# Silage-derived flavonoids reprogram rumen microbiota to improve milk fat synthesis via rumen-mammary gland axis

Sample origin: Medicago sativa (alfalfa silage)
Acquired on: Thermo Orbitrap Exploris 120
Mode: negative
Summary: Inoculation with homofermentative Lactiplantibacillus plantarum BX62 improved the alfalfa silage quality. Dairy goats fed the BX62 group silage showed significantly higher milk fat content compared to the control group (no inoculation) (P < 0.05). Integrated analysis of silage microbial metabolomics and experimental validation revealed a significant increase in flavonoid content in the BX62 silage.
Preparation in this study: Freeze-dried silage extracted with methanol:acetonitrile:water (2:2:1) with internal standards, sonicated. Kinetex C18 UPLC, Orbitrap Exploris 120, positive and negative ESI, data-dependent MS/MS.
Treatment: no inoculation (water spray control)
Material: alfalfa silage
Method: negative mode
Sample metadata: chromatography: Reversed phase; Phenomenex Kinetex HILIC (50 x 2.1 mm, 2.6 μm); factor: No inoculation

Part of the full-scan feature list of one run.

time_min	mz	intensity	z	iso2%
4.57	283.2269	2.2e6	1	-
4.58	399.2731	3.8e6	1	-
4.58	925.5168	2.0e6	1	20
4.59	408.2740	1.2e6	-	-
4.59	396.2730	1.0e6	-	-
4.59	341.2683	9.7e5	-	-
4.59	405.2627	3.0e6	1	-
4.59	587.4295	2.5e6	1	-
4.59	221.1537	1.4e6	-	-
4.60	909.4814	6.2e6	1	-
4.60	363.2515	1.0e6	-	-
4.61	444.2579	3.1e6	1	-
4.61	395.2404	2.1e6	1	-
4.61	415.1631	1.3e6	-	-
4.61	355.2840	1.2e6	-	-
4.61	579.2936	1.2e6	-	-
4.61	417.2394	8.0e6	1	26
4.61	269.2109	7.3e6	1	-
4.61	404.2782	3.6e6	1	-
4.61	362.2447	2.1e6	-	-
4.61	432.2948	1.8e6	1	-
4.61	199.1329	1.3e6	-	-
4.61	411.2732	1.2e6	-	-
4.62	607.4552	8.0e6	1	-
4.62	347.1975	6.6e6	1	36
4.62	395.1701	3.8e6	-	-
4.62	277.2158	3.4e6	-	-
4.62	623.4497	2.0e6	1	-
4.62	402.2835	1.8e6	1	-
4.62	557.4393	1.6e6	1	-
4.62	367.2466	1.3e6	1	-
4.63	605.4399	2.5e6	1	-
4.63	386.2894	2.0e6	1	-
4.63	372.2733	2.0e6	-	-
4.63	567.4599	1.4e6	1	-
4.64	383.2790	2.3e6	1	-
4.64	250.1438	2.1e6	-	-
4.64	461.2888	1.0e6	-	-
4.65	975.4679	4.4e6	1	52
4.65	469.2898	1.7e6	1	-
4.65	299.2208	1.5e6	-	-
4.65	411.1319	1.3e6	-	-
4.65	429.1422	1.1e6	-	-
4.65	423.0721	6.7e6	1	43
4.65	693.3465	1.5e6	1	-
4.65	166.0395	1.2e6	-	-
4.65	939.9939	1.0e6	-	-
4.65	281.2111	1.0e6	-	-
4.66	422.2894	3.8e6	1	-
4.66	523.3619	1.9e6	-	-
4.66	431.2421	9.5e5	-	-
4.67	435.2498	1.4e6	1	-
4.67	403.2504	5.5e6	1	-
4.67	394.2945	3.9e6	1	-
4.67	255.2318	3.4e6	-	-
4.67	621.2322	1.3e6	1	-
4.67	279.2316	1.2e6	-	-
4.67	609.4668	1.0e6	-	-
4.67	345.0242	9.8e5	-	-
4.68	379.2832	1.9e6	-	-
4.69	465.3206	1.2e6	1	-
4.69	275.2002	5.8e6	1	-
4.69	379.2453	4.4e6	1	-
4.69	621.4343	2.8e6	1	-
4.69	103.0032	2.4e6	-	-
4.69	319.2258	2.1e6	1	-
4.69	491.3188	1.2e6	1	-
4.69	637.2278	1.1e6	-	-
4.69	891.4715	1.0e6	1	-
4.69	477.3044	1.0e6	-	-
4.70	387.2732	5.7e6	1	-
4.70	617.4735	5.3e6	1	-
4.70	647.3774	2.2e6	1	-
4.70	397.1652	2.0e6	1	-
4.70	74.3113	1.8e6	-	-
4.70	355.2000	1.5e6	-	-
4.70	569.4758	1.4e6	1	-
4.70	620.4222	1.4e6	-	-
4.70	360.2370	2.7e6	1	-
4.70	675.3357	2.4e6	1	-
4.70	392.2779	1.8e6	-	-
4.70	507.3672	1.7e6	1	-
4.70	931.6466	1.6e6	1	-
4.70	191.0188	1.5e6	-	-
4.70	617.4026	1.1e6	1	-
4.70	823.4087	1.1e6	1	-
4.71	779.4189	3.4e6	1	15
4.71	921.4815	2.9e6	1	25
4.71	481.1364	1.3e6	-	-
4.71	735.3655	1.1e6	2	-
4.71	72.9928	1.0e6	-	-
4.72	117.0188	4.0e6	-	-
4.72	640.5131	2.7e6	1	-
4.72	438.2630	2.6e6	1	-
4.72	903.4882	1.8e6	1	-
4.72	465.2472	1.3e6	1	-
4.72	481.2093	1.8e6	-	-
4.72	411.2855	1.6e6	1	-
4.72	637.4294	1.5e6	1	-
4.72	283.2269	1.3e6	-	-
